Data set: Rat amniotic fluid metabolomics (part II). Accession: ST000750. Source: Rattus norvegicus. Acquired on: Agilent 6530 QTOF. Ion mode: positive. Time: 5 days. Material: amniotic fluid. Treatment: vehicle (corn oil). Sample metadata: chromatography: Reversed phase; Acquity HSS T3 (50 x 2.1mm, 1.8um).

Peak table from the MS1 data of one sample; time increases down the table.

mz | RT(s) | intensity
251.057 | 325 | 3.5e3
170.028 | 327 | 9.1e3
110.017 | 327 | 4.2e3
295.157 | 328 | 7.0e3
118.094 | 328 | 4.1e3
97.973 | 328 | 2.6e3
116.071 | 328 | 3.0e3
194.122 | 329 | 4.1e3
61.012 | 330 | 2.5e3
226.108 | 335 | 4.4e3
197.130 | 335 | 1.1e4
116.520 | 336 | 2.7e3
194.083 | 336 | 8.3e3
216.066 | 336 | 7.3e3
194.114 | 336 | 6.0e3
129.984 | 336 | 4.1e3
76.042 | 337 | 2.6e3
137.035 | 337 | 2.5e3
537.503 | 338 | 2.6e3
281.101 | 339 | 3.9e3
129.981 | 340 | 3.4e3
537.255 | 340 | 2.4e3
118.087 | 343 | 4.6e3
212.085 | 343 | 3.5e3
190.108 | 344 | 2.5e3
135.046 | 346 | 2.1e3
334.142 | 347 | 9.9e3
129.985 | 347 | 3.2e3
151.038 | 348 | 2.2e3
184.993 | 349 | 2.1e3
143.999 | 353 | 3.6e3
184.998 | 355 | 2.3e3
295.153 | 355 | 3.0e3
129.985 | 356 | 3.1e3
159.000 | 357 | 2.7e3
116.029 | 359 | 2.3e3
305.158 | 361 | 5.9e3
295.152 | 363 | 2.6e3
85.043 | 365 | 2.1e3
217.039 | 366 | 4.6e3
61.009 | 369 | 4.8e3
263.139 | 370 | 2.8e3
151.037 | 372 | 2.4e3
245.096 | 376 | 1.3e4
267.079 | 376 | 5.9e3
162.539 | 376 | 4.4e3
203.140 | 378 | 2.5e3
295.152 | 379 | 4.5e3
127.044 | 379 | 2.6e3
160.134 | 379 | 8.2e3
184.998 | 379 | 2.2e3
114.128 | 379 | 2.1e3
385.127 | 381 | 3.9e3
143.035 | 381 | 2.2e3
217.039 | 382 | 4.0e3
61.009 | 382 | 3.6e3
171.100 | 382 | 3.2e3
190.090 | 386 | 2.7e3
85.043 | 386 | 2.1e3
233.093 | 388 | 5.4e3
273.086 | 388 | 2.9e3
158.040 | 388 | 2.5e3
295.152 | 389 | 2.6e3
517.516 | 395 | 3.1e3
517.765 | 395 | 3.3e3
369.132 | 396 | 4.0e3
142.968 | 396 | 3.9e3
182.566 | 396 | 2.9e3
329.140 | 396 | 3.0e3
259.086 | 397 | 5.3e3
127.558 | 397 | 5.3e3
118.553 | 397 | 2.6e3
59.051 | 397 | 2.4e3
245.188 | 397 | 2.4e3
139.112 | 398 | 8.5e3
155.038 | 398 | 3.0e3
371.240 | 398 | 2.1e3
184.998 | 399 | 2.4e3
140.068 | 404 | 2.2e3
128.987 | 406 | 2.3e3
196.094 | 407 | 4.2e3
174.113 | 408 | 2.2e3
246.021 | 410 | 2.3e3
85.043 | 411 | 2.2e3
255.129 | 413 | 6.4e3
207.099 | 416 | 3.3e3
207.102 | 416 | 2.4e3
128.989 | 416 | 2.3e3
215.132 | 418 | 2.5e3
349.184 | 422 | 8.5e3
260.186 | 422 | 5.6e3
123.526 | 422 | 3.0e3
297.139 | 424 | 3.6e3
299.155 | 425 | 3.1e3
143.033 | 425 | 2.5e3
184.994 | 428 | 2.4e3
196.094 | 429 | 9.2e3
174.112 | 429 | 6.0e3
128.106 | 430 | 2.9e3
194.118 | 431 | 4.6e3
